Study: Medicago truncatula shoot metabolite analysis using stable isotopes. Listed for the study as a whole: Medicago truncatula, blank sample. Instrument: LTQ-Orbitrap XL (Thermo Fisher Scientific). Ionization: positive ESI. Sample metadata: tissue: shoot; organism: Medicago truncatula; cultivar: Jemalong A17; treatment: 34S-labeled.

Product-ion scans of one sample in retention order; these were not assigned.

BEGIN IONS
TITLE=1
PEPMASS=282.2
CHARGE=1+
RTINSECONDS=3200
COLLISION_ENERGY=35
134.1 100
135.0 9
170.1 6
210.2 13
211.1 32
212.1 4
END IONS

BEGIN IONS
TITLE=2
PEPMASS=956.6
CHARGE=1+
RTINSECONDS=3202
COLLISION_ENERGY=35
519.7 26
595.3 18
615.5 97
626.3 24
627.7 29
655.7 20
657.0 29
664.7 18
676.5 31
677.3 49
699.2 25
723.5 19
842.5 21
854.6 31
878.9 20
895.6 31
896.7 23
909.7 26
924.0 24
937.5 100
938.4 56
939.4 85
END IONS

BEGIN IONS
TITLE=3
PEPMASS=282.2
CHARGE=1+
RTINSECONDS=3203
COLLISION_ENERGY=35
106.1 2
134.1 100
170.2 6
210.2 18
211.2 41
END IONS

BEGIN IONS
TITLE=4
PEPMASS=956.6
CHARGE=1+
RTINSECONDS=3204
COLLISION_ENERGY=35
583.0 21
596.6 21
615.6 100
657.7 62
658.6 23
678.6 16
699.4 45
702.5 17
726.6 18
741.6 18
836.6 20
841.6 20
851.4 18
854.8 17
894.0 24
895.8 37
898.4 17
899.2 25
910.5 40
912.1 17
937.5 71
938.8 61
END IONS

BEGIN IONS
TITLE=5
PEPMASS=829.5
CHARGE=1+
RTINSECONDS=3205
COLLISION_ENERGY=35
519.4 40
535.5 7
551.3 33
611.6 4
647.2 4
667.7 3
701.7 9
702.5 17
703.5 61
705.4 6
719.5 6
731.6 6
741.7 36
742.5 42
743.5 47
753.5 4
759.6 23
771.5 11
783.4 100
800.5 3
811.6 67
812.6 10
END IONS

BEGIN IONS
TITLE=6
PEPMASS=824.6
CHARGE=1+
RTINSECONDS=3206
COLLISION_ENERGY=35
335.3 14
459.6 9
540.8 8
567.5 17
569.4 25
609.7 8
611.1 12
611.7 18
655.8 8
657.0 15
657.7 100
658.6 53
659.7 65
660.7 24
664.4 9
737.4 13
743.1 10
778.5 12
779.8 10
788.5 19
805.7 36
806.7 28
END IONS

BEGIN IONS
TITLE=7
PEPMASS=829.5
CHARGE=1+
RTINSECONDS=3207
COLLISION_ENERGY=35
519.5 33
535.4 6
537.6 3
551.4 25
611.6 3
667.5 3
676.5 4
701.5 6
702.5 8
703.6 53
705.5 7
731.5 3
741.7 31
742.5 44
743.5 29
759.6 24
771.7 9
782.6 6
783.6 100
800.6 3
811.5 60
812.6 8
END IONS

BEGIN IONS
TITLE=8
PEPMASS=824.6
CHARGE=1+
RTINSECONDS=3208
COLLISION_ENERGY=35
335.4 22
349.4 12
501.5 9
567.6 15
569.7 25
593.8 9
609.5 9
611.5 20
657.6 100
658.7 46
659.7 59
660.7 28
755.3 8
765.1 11
779.0 10
780.7 12
787.9 14
793.6 8
803.6 15
804.6 8
805.5 40
806.5 27
END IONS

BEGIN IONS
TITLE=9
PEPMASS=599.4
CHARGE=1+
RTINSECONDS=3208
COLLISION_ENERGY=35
207.1 13
209.2 13
221.2 43
222.2 14
223.3 11
299.3 16
319.4 11
365.4 13
377.4 12
387.3 12
391.3 18
392.4 18
413.5 11
419.4 27
420.4 15
431.2 20
507.5 42
508.5 28
543.4 19
564.5 11
581.5 100
582.4 85
END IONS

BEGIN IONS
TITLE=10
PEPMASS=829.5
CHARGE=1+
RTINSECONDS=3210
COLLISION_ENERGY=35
519.4 30
535.4 6
551.4 36
633.6 4
647.5 5
667.7 4
676.2 5
701.6 5
702.6 7
703.7 58
705.6 6
720.2 3
741.6 26
742.5 50
743.5 16
759.6 32
771.6 9
782.4 5
783.6 100
800.6 5
811.5 56
812.6 8
END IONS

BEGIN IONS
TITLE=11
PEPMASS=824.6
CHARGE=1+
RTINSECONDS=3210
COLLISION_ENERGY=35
455.6 7
535.5 6
567.4 13
568.5 14
569.5 10
603.5 10
609.6 10
611.7 16
627.8 9
657.6 100
658.6 45
659.6 44
660.7 30
680.9 9
755.4 10
762.8 8
779.7 7
781.8 6
803.7 22
804.9 8
805.9 32
806.8 32
END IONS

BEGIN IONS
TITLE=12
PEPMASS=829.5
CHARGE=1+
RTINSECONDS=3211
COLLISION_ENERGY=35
519.4 48
520.4 23
535.4 12
551.4 65
552.5 24
667.4 8
702.5 11
703.6 70
704.5 59
705.4 11
741.8 37
742.6 60
743.5 62
744.5 21
759.6 27
760.6 32
771.6 9
772.7 9
783.6 51
784.6 100
811.6 28
812.6 77
END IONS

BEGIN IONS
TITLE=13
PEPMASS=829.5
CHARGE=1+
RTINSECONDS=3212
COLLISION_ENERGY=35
519.4 26
535.4 9
551.4 34
578.4 3
611.5 3
633.6 3
667.6 5
676.3 5
701.4 4
702.7 10
703.5 69
705.6 7
741.8 38
742.5 41
743.6 10
759.6 27
771.5 10
782.5 5
783.6 100
800.5 3
811.5 52
812.5 11
END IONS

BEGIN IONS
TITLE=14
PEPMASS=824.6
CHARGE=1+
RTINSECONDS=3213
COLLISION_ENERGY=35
519.5 10
529.7 13
545.1 10
567.4 25
569.4 14
609.5 12
611.6 9
656.9 11
657.6 100
658.7 48
659.7 63
660.6 19
680.6 9
731.6 8
737.5 9
764.5 9
765.7 13
771.4 8
779.5 8
803.6 11
805.6 33
806.6 25
END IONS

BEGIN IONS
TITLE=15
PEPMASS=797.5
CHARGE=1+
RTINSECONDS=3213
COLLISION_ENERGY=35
519.4 100
END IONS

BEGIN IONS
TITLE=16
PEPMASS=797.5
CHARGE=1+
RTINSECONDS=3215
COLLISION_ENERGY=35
519.4 100
END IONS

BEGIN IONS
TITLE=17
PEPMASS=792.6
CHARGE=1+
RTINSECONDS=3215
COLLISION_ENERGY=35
337.3 6
369.4 6
389.4 9
439.7 7
466.9 5
481.4 6
559.5 6
595.8 11
613.4 100
651.3 6
677.5 5
707.7 6
733.6 5
734.7 8
747.4 16
748.8 5
757.0 7
757.8 18
773.5 6
774.2 15
775.0 12
775.7 6
END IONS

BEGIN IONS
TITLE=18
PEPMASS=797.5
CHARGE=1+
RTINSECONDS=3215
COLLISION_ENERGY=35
519.4 100
520.4 49
END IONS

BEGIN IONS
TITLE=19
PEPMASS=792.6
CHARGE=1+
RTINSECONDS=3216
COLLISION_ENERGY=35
321.3 7
492.0 8
505.7 9
511.5 9
521.7 17
537.7 7
563.6 16
576.5 8
591.9 8
595.3 15
613.6 100
621.3 13
630.7 7
675.5 9
679.9 16
732.7 8
733.9 9
735.1 9
735.9 7
747.6 26
757.0 16
774.6 50
END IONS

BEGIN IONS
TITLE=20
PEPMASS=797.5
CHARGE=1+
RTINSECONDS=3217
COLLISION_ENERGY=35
519.4 100
END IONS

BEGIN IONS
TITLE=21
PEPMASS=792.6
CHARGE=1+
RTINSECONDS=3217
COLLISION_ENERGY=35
389.3 14
447.4 16
465.8 13
473.6 14
497.5 22
503.8 13
505.4 28
523.2 22
531.4 20
537.4 100
563.4 14
614.3 21
621.7 30
659.3 18
670.5 14
681.5 14
735.7 18
747.7 44
749.1 18
750.0 17
775.4 32
776.4 20
END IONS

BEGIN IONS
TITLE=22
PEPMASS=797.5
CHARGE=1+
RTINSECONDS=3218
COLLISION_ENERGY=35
519.4 100
520.5 2
END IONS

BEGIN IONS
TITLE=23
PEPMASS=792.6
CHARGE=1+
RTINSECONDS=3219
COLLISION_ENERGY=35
293.3 32
335.7 40
389.4 30
501.5 36
505.4 73
537.4 93
563.6 30
577.9 64
614.5 86
651.7 32
657.6 39
659.6 35
663.6 50
679.4 39
680.8 39
705.5 33
731.6 41
735.7 34
747.4 100
748.8 34
750.7 39
775.7 96
END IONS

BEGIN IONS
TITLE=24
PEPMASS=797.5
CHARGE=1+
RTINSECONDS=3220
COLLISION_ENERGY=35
519.4 100
END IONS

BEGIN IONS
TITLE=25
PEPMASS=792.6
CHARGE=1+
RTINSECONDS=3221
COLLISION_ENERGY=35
387.5 41
391.4 57
447.5 33
448.4 28
504.4 40
515.2 34
537.4 28
545.6 37
601.7 37
614.6 100
621.5 39
659.7 53
663.4 40
679.9 48
701.8 29
735.8 42
746.6 26
747.6 99
748.4 33
773.8 45
775.4 52
776.2 32
END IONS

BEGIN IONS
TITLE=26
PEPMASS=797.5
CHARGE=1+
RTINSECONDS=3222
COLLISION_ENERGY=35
519.4 100
END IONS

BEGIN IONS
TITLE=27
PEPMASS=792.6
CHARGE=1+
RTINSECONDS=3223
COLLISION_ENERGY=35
409.2 17
447.4 14
448.7 17
492.4 18
506.9 28
515.7 18
519.9 18
537.4 62
561.7 27
565.4 15
613.4 17
614.6 100
645.5 19
660.9 15
679.6 34
695.9 14
705.7 16
707.4 20
735.7 22
747.5 32
775.2 41
776.5 36
END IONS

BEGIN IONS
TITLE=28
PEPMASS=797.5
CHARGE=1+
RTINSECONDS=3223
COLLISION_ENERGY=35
519.3 100
520.4 30
END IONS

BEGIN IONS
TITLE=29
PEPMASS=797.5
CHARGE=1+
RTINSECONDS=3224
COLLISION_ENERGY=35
519.4 100
END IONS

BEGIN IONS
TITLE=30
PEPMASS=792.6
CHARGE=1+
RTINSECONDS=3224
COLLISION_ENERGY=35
417.5 16
460.5 13
487.8 13
507.3 14
509.5 15
513.4 16
537.7 13
563.9 21
596.7 27
613.3 19
614.7 100
621.7 21
675.7 18
679.6 14
689.8 13
718.4 13
733.8 13
747.6 44
748.5 24
758.3 20
761.6 15
776.1 28
END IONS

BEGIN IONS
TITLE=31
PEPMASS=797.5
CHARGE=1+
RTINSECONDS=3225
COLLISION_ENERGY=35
519.4 100
520.4 32
END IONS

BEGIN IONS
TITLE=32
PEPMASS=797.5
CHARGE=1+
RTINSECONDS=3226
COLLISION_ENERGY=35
519.4 100
END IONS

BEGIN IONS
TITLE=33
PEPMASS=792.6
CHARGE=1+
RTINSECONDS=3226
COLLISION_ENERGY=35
338.5 10
341.4 11
473.5 12
474.6 9
505.7 8
560.9 8
593.4 9
596.5 28
613.9 46
614.5 100
675.6 9
680.0 10
711.7 11
733.7 13
740.6 10
747.8 12
748.6 8
758.0 21
758.7 19
774.4 17
775.8 22
776.6 9
END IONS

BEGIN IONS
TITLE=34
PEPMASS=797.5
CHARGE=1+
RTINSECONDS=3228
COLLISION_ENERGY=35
519.4 100
END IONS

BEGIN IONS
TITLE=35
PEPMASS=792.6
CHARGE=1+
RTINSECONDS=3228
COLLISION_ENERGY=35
334.2 4
336.3 5
356.8 7
497.8 5
513.3 5
523.7 4
528.9 5
530.4 5
561.5 5
563.6 4
593.6 5
596.0 4
596.7 20
613.7 23
614.7 100
679.4 5
733.1 5
743.4 6
747.6 12
758.2 16
775.7 10
776.4 9
END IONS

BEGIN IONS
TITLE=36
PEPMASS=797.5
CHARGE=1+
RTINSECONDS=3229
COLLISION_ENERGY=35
519.4 100
520.4 42
END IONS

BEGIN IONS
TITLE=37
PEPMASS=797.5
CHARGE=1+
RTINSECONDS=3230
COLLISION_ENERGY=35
519.4 100
END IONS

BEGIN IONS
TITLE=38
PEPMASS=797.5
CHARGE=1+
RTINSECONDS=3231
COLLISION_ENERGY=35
519.4 100
520.4 56
END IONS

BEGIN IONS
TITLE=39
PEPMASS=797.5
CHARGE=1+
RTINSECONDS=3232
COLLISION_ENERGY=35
519.4 100
END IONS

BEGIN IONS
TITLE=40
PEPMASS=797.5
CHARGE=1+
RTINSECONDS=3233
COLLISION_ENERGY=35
519.4 100
520.4 69
END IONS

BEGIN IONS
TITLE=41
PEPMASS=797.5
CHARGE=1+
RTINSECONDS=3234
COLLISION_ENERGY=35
519.4 100
END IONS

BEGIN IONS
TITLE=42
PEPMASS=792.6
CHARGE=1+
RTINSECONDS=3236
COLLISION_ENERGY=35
332.4 4
336.3 5
476.7 4
492.8 7
527.9 5
560.4 9
571.2 8
595.9 9
596.6 5
613.4 20
614.5 100
622.4 6
680.5 4
698.6 4
730.5 5
735.6 5
747.7 8
748.7 7
758.6 14
761.9 3
775.6 12
776.2 5
END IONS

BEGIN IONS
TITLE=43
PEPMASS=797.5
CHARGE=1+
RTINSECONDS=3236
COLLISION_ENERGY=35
519.4 100
END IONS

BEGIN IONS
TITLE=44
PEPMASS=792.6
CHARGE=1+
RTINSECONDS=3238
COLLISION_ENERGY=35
269.3 5
355.7 6
394.6 6
447.4 6
501.6 6
513.5 6
514.4 6
596.9 10
613.5 21
614.6 100
629.7 8
630.9 7
673.7 7
705.5 11
719.3 7
736.8 19
737.5 10
747.6 14
748.8 10
758.2 25
765.7 10
775.4 14
END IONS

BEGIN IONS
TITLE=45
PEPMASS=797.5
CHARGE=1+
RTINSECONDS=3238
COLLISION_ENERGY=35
519.3 100
END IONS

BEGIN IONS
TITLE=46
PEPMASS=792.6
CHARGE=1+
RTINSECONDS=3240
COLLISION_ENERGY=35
231.6 3
309.2 4
317.4 6
411.5 3
421.3 3
473.7 3
504.5 12
531.8 4
532.7 3
540.5 8
587.4 5
596.8 4
613.9 44
614.7 100
621.7 6
747.6 5
748.6 4
759.5 4
761.6 4
775.3 3
776.1 8
776.8 6
END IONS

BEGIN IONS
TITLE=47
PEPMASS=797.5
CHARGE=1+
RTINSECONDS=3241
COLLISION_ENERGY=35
519.4 100
END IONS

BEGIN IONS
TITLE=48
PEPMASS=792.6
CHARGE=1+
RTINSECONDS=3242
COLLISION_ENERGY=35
305.9 5
311.1 5
317.4 7
335.6 7
370.6 11
387.1 4
420.7 8
435.5 7
497.9 5
512.3 6
558.7 4
596.6 28
611.6 7
614.4 100
671.8 18
707.8 6
715.8 8
747.5 22
750.7 4
762.2 3
776.0 8
792.4 5
END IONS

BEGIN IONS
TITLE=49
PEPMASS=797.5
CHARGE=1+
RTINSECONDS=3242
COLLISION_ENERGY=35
519.4 100
END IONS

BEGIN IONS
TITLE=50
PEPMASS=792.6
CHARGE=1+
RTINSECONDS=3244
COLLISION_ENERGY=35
300.3 5
363.3 9
365.6 10
375.4 9
423.7 8
476.3 9
540.5 6
543.6 13
586.5 18
595.7 11
596.5 47
613.6 13
614.6 100
615.2 5
677.9 8
687.9 6
721.7 8
733.9 7
747.7 43
758.4 23
759.6 6
774.6 9
END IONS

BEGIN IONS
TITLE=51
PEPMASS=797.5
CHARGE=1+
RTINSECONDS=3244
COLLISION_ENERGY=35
519.4 100
END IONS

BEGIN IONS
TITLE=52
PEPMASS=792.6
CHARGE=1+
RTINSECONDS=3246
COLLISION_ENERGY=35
235.2 6
317.5 8
361.6 8
450.5 9
504.4 6
507.0 14
515.8 7
521.8 6
522.5 7
563.6 8
595.7 11
596.6 12
613.6 15
614.5 100
630.8 14
681.5 6
683.6 7
730.8 10
735.2 7
747.7 10
758.5 7
775.8 9
END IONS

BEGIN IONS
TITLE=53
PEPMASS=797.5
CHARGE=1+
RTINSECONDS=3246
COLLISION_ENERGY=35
519.4 100
END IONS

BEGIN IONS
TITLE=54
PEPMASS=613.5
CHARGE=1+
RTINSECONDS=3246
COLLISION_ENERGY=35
307.5 5
335.3 5
336.3 4
337.4 5
338.4 5
397.4 4
476.5 5
489.5 5
490.6 7
503.6 9
504.5 16
521.6 19
522.6 38
530.5 5
539.6 11
540.6 27
544.5 8
558.5 6
577.8 6
578.7 9
595.7 42
596.6 100
END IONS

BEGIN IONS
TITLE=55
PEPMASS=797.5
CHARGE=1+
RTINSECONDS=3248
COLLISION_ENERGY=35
519.4 100
END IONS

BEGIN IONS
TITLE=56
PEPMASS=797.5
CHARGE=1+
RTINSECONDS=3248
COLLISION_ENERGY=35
519.4 100
520.4 44
END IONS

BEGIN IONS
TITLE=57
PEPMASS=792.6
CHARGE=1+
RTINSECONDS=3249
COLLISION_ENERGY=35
334.4 4
335.6 6
336.4 4
415.0 3
421.4 4
474.6 3
503.6 3
525.5 3
544.4 3
589.2 3
595.5 6
596.8 9
613.6 28
614.5 100
722.5 4
729.3 3
747.6 3
748.8 5
757.3 4
758.5 10
775.5 11
776.2 7
END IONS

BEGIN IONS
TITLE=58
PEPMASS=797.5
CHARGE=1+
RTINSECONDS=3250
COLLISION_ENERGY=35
519.4 100
END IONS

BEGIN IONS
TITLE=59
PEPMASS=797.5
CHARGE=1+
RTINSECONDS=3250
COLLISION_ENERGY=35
519.4 100
520.4 54
END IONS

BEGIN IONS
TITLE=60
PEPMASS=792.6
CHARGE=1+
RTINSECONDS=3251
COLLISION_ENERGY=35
303.1 2
332.2 3
336.3 6
380.4 3
449.3 4
490.2 4
515.7 3
518.6 3
595.5 7
596.6 8
613.3 7
614.5 100
635.8 3
704.5 4
705.6 3
732.6 5
747.8 6
748.9 6
758.3 22
761.5 6
775.7 5
776.5 4
END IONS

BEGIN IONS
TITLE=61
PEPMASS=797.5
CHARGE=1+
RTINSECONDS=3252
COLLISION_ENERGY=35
519.4 100
END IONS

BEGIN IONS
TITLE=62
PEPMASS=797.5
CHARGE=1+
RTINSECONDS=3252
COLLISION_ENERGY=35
519.4 100
520.4 44
END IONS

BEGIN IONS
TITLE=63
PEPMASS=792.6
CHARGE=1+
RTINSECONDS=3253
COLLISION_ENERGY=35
335.3 4
336.4 4
406.3 4
429.3 6
509.4 5
537.7 5
553.2 6
558.6 4
565.5 6
596.6 21
613.4 10
614.5 100
652.3 5
663.4 4
689.5 4
734.8 6
747.5 16
748.8 4
758.0 17
758.7 12
775.4 11
776.4 5
END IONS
